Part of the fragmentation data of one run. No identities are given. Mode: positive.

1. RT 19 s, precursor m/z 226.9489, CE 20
150.864 72
149.647 72
140.982 72
126.730 72
124.828 72
107.191 72
103.435 72
95.756 72
76.124 72
75.813 376
71.077 72
62.285 72
61.777 72
57.160 72
51.454 72
45.034 999
44.049 392
40.574 72

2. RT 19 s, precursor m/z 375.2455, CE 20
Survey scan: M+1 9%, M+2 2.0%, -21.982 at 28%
375.246 999
370.054 35
363.977 35
353.215 35
352.761 39
346.870 35
343.080 35
312.379 35
312.296 151
298.842 35
271.937 35
249.100 112
238.902 58
212.831 35
169.103 112
161.106 35
146.141 35
66.041 35

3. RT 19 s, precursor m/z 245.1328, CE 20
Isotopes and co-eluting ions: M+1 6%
245.133 999
226.167 117
147.962 661
144.886 117
72.971 117
71.088 739
67.932 117
62.044 117
57.077 818
53.007 558
43.053 882

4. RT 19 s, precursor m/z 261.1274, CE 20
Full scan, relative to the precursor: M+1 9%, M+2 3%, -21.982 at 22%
261.130 785
240.162 161
219.113 161
207.164 161
201.895 161
191.805 161
187.804 161
148.040 624
131.066 161
53.939 999

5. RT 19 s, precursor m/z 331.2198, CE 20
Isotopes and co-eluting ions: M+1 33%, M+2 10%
331.219 999
291.841 152
290.832 152
284.902 576
283.307 152
235.740 152
159.921 152
145.841 152
140.858 152
133.900 440
83.085 880

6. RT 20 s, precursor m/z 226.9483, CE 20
218.558 136
218.434 136
206.369 136
191.697 136
137.226 136
125.090 136
109.717 136
106.436 136
104.791 136
93.166 136
82.986 136
66.933 500
52.828 136
48.911 136
41.392 136
41.362 136
41.038 999

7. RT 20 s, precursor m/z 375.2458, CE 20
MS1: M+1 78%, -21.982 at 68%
375.246 999
351.758 35
313.289 73
286.108 35
248.964 108
160.042 127
148.158 35
142.115 35
133.174 35
86.117 35
85.061 35

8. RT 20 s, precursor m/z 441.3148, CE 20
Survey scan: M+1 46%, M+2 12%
409.353 166
407.117 166
329.066 166
315.175 999
305.819 185
285.913 407
284.906 629
245.970 166
240.065 166
235.200 166
227.778 166
187.787 166
186.776 166
135.907 166
89.062 833
55.052 925
45.032 555

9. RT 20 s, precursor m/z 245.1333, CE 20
200.972 187
187.080 354
183.964 187
169.508 187
147.875 187
122.182 187
94.480 187
63.326 187
57.068 500
53.001 999

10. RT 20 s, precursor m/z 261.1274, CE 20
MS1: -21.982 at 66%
261.128 999
232.025 265
198.104 86
189.075 70
179.058 70
165.193 70
143.181 70
102.945 94
55.937 460
44.956 70

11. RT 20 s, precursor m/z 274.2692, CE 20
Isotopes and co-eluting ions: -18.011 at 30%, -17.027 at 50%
274.266 866
245.000 200
236.803 200
196.924 200
169.180 200
111.994 200
89.097 200
42.039 999

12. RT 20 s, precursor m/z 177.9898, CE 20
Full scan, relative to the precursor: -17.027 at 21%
132.904 779
75.947 585
55.934 999

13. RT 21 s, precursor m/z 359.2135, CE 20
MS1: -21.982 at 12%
359.213 867
324.067 170
291.718 170
258.181 170
249.110 170
198.042 170
196.118 170
189.081 547
186.776 170
167.144 999
114.900 170
71.085 735
52.901 170

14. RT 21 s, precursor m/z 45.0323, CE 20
40.942 999

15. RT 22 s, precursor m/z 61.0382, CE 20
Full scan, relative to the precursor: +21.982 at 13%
59.155 999
58.877 999
49.518 999

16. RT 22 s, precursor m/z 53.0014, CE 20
50.166 999
42.528 999

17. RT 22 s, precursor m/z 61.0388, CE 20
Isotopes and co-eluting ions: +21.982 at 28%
59.389 999
54.007 999
50.072 999

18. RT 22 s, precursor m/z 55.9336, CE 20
55.934 999
53.586 360
43.063 360

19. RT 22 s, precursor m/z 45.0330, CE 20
45.033 999
43.214 130

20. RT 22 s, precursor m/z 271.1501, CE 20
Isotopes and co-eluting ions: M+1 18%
255.248 999
212.016 614
211.160 158
205.214 158
193.067 719
192.026 526
120.950 736
118.092 158
90.980 158
64.051 158
56.963 631
45.032 964

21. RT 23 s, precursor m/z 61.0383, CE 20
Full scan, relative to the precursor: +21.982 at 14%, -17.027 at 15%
42.923 999
40.329 999

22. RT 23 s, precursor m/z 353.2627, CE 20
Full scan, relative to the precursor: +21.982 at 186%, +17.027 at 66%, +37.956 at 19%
308.925 272
257.273 272
232.890 575
227.986 272
172.083 272
165.090 878
95.020 272
45.033 999
43.017 272

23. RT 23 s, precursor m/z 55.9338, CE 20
55.934 999

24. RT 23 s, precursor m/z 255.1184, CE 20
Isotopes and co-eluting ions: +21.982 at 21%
218.221 172
195.952 155
145.096 999
134.962 431
116.835 155
103.053 500
45.031 930

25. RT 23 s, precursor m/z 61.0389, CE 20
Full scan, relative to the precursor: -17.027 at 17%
48.964 999
44.595 999
41.067 999

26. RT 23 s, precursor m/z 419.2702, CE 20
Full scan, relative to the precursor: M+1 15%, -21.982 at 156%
419.271 999
366.260 170
342.423 170
293.734 170
272.995 170
250.942 452
227.939 415
52.937 170

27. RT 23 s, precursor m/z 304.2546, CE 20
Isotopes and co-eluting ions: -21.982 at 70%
300.170 170
293.153 170
291.064 264
271.833 170
248.079 170
217.907 698
199.044 622
193.975 170
175.985 622
168.005 170
134.179 170
127.918 170
66.982 170
61.038 999
54.962 170
50.050 170

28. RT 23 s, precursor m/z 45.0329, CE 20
45.303 999

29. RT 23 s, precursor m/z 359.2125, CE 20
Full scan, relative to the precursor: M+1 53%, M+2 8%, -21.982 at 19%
359.208 683
353.215 237
306.966 762
279.185 447
270.917 789
225.808 237
130.906 999
109.082 237
106.890 237
78.959 237
71.917 237
67.013 237

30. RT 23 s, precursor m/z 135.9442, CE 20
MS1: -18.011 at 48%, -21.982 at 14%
118.917 491
79.051 999
63.002 929
54.041 158

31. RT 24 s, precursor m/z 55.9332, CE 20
51.463 999
44.676 999

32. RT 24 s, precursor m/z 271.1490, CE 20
254.242 999
248.211 200
246.261 200
222.195 200
207.889 200
178.931 710
162.013 200
159.145 200
147.990 200
146.815 200
139.871 200
113.061 200
108.053 688
65.988 200
54.001 799

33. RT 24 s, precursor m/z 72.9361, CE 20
72.937 454
64.805 117
56.662 117
55.934 999

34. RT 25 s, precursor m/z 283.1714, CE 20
189.004 452
112.080 290
103.072 401
85.099 265
79.664 77
75.563 77
69.082 350
66.995 77
65.796 77
64.011 77
57.071 461
57.032 461
55.385 162
52.056 77
51.529 77
45.033 999
44.721 77
43.053 478

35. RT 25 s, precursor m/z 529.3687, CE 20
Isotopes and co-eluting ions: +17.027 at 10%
469.203 484
453.802 437
317.220 297
280.126 140
251.911 140
250.280 140
228.048 140
219.917 140
213.074 140
202.772 140
177.111 796
145.053 234
131.859 140
131.068 999
77.915 140
72.888 140
61.914 140
58.068 140

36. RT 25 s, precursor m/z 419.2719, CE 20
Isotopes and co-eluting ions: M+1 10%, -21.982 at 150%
419.277 999
379.792 161
360.212 446
339.080 161
316.882 500
266.065 749
238.140 161
126.048 161
100.970 161
85.122 161
61.038 285
40.008 161

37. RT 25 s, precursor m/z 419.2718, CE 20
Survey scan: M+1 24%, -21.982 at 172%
419.271 999
414.124 118
396.162 118
392.112 118
353.106 118
351.870 118
345.863 131
285.114 118
256.870 118
227.247 118
186.203 118
110.049 118
100.967 460
69.038 118

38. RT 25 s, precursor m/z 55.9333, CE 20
55.932 999

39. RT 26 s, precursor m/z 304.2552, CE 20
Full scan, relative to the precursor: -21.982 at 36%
248.153 999
246.898 173
233.199 173
228.960 173
210.104 173
172.802 173
171.861 173
164.977 884
137.930 173
106.920 634

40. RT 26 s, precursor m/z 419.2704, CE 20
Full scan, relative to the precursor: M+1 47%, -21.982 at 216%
406.312 243
392.211 243
390.843 243
327.221 243
317.324 243
284.263 459
283.849 810
249.940 999
242.017 243
218.239 243
199.118 243
175.009 243
142.141 243
103.077 243
56.065 243

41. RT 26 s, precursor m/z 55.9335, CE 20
55.935 999

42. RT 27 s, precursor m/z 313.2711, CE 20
305.157 166
292.749 166
226.234 166
195.119 611
189.047 166
176.015 166
167.944 166
55.018 999

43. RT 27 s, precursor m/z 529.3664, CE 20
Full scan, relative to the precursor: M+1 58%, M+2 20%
423.147 170
408.848 528
375.388 170
359.204 716
341.011 528
336.837 170
318.114 170
313.856 170
306.300 170
299.804 792
258.217 170
247.201 999
229.193 415
221.107 170
188.908 170
133.082 716
66.028 170
43.054 961

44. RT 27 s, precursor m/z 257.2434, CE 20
254.101 230
183.810 230
136.118 922
45.032 999

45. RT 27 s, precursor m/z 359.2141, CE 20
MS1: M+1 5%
359.217 387
344.295 184
288.158 184
279.789 184
263.019 449
259.301 184
221.863 184
218.821 550
212.980 999
176.052 184
132.090 184
88.892 184
66.016 184

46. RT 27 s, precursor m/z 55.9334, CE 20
55.932 999
45.251 187

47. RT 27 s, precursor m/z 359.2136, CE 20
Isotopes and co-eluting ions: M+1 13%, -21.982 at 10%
359.219 365
341.406 173
287.902 173
238.879 230
207.067 999
157.914 173
98.096 173
86.042 173
64.899 173

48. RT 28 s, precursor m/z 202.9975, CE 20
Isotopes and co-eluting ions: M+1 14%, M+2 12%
196.289 200
169.784 200
120.520 200
113.004 200
105.649 200
104.061 999
86.178 200
78.656 200
67.800 200
59.739 200
55.934 577
52.208 200
51.420 200

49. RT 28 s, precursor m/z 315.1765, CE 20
242.869 128
226.960 500
219.999 557
213.248 128
199.988 442
174.870 128
163.957 999
116.992 300

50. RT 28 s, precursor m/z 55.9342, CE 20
55.933 999
50.371 237
50.335 237
48.077 237
46.590 237
44.617 237

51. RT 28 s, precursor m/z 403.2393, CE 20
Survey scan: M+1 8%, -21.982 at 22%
403.239 999
382.677 81
364.883 81
361.176 81
360.412 81
326.738 81
320.959 297
294.856 81
287.924 81
279.153 81
278.025 81
245.787 81
230.213 81
70.023 81
67.013 81
57.071 81

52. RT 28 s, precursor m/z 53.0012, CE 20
53.002 999
48.331 67
48.307 67
46.085 67
41.885 67

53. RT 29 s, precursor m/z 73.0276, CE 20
67.552 999
55.933 999
53.864 999
44.756 999

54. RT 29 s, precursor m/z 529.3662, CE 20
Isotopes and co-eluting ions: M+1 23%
510.822 155
439.167 155
435.798 155
411.996 155
405.697 155
358.409 155
344.217 155
334.314 672
306.232 155
276.199 155
249.935 155
245.024 172
209.965 155
166.095 896
148.051 155
130.989 155
101.853 155
43.055 999

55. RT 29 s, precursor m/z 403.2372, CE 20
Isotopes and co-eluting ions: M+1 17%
403.242 999
330.688 80
322.801 80
308.218 80
301.069 250
280.947 89
277.810 80
276.282 80
217.182 80
198.236 80
151.916 80
120.065 80
108.134 80
107.059 80
83.036 80
80.007 80

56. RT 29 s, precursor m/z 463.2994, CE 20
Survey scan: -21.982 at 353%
417.669 999
363.300 999
356.692 999
328.095 999
306.028 999
297.916 999
273.926 999

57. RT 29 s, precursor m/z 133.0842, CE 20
123.185 999
106.228 999
90.506 999
85.107 999
66.205 999
61.491 999
60.548 999
59.994 999
57.785 999
46.826 999
43.096 999

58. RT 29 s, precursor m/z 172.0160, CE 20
160.996 999
142.539 999
128.477 999
127.616 999
126.161 999
110.086 999
61.572 999
57.734 999
43.327 999
40.151 999

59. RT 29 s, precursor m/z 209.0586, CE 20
174.857 999
140.903 999
113.074 999
71.917 999
64.970 999
44.044 999

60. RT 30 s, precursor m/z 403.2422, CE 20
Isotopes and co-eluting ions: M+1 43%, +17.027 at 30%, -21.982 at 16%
403.240 999
390.678 136
262.911 530
169.066 136
148.848 136
147.059 136

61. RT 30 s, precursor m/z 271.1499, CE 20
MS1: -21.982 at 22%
254.189 96
231.080 96
228.956 542
217.015 287
174.002 96
149.094 553
114.049 96
94.054 96
93.917 96
55.933 999
53.038 808

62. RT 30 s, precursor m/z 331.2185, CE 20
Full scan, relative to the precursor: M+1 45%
331.220 999
328.057 184
272.965 252
255.020 204
209.963 184
194.825 87
193.002 223
180.164 87
166.933 320
165.901 330
148.988 281
130.861 87
124.977 87
116.130 87
105.947 87
57.069 310
55.936 621
43.071 407

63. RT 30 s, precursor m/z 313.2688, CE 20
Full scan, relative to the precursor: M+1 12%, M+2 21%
297.106 290
181.093 290
169.926 999
91.900 290
62.959 290

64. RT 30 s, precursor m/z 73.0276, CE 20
69.800 999
64.342 999
63.810 999
55.753 999

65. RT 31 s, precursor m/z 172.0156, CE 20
155.608 187
124.570 187
106.734 187
94.168 187
93.669 187
83.144 187
69.516 187
65.794 187
64.808 187
55.054 999
52.845 187
40.104 187
40.008 187

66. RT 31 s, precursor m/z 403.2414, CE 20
396.807 264
336.683 264
274.821 999
253.731 264
159.093 264
155.973 264
151.050 264
150.001 264
145.072 264
67.922 264
52.983 264

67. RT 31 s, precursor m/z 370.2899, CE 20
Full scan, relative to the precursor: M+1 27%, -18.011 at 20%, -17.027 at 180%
367.898 117
243.209 532
222.887 649
209.118 493
207.889 117
169.929 117
163.951 117
135.992 117
125.953 117
105.866 117
82.073 117
78.959 117
56.057 519
43.052 999

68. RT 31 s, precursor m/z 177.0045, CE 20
175.257 999
145.451 999
90.362 999
86.385 999
80.384 999
70.545 999
57.108 999

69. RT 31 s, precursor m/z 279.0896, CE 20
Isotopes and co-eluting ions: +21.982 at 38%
279.090 224
260.041 320
220.010 129
201.043 211
195.168 61
176.980 999
173.051 177
160.976 320
137.167 61
135.942 238
131.975 61
128.937 299
118.957 136
118.939 251
117.933 428
83.997 61
70.956 299
55.935 231

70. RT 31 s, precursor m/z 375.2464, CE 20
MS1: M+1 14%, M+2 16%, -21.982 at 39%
375.246 999
352.176 49
348.734 49
318.725 49
288.920 66
284.038 49
281.118 159
264.278 49
125.111 49
115.953 137
91.090 49
87.042 209

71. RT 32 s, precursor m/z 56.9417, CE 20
53.313 999
52.301 999
48.576 999
42.593 999

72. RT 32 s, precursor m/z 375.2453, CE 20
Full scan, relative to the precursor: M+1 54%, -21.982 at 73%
375.242 999
361.287 170
316.043 170
315.155 773
273.900 170
242.742 170
196.830 415
186.115 170
172.088 170
140.918 170
124.041 170
122.962 170
79.097 170
45.033 698

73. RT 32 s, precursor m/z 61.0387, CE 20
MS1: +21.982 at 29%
50.939 999

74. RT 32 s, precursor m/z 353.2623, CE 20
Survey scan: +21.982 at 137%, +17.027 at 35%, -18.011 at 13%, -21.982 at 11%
344.013 102
299.712 102
251.991 340
239.867 272
61.943 102
57.073 409
46.899 102
43.053 999

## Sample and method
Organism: Homo sapiens
Instrument: Bruker TIMS tof MS
Study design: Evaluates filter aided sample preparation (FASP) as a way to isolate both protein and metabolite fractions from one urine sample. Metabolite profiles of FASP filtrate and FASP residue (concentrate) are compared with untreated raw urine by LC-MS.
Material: urine
Extract: FASP filtrate
Sample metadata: sample source: Urine; factor: Metabolite peak Area
Data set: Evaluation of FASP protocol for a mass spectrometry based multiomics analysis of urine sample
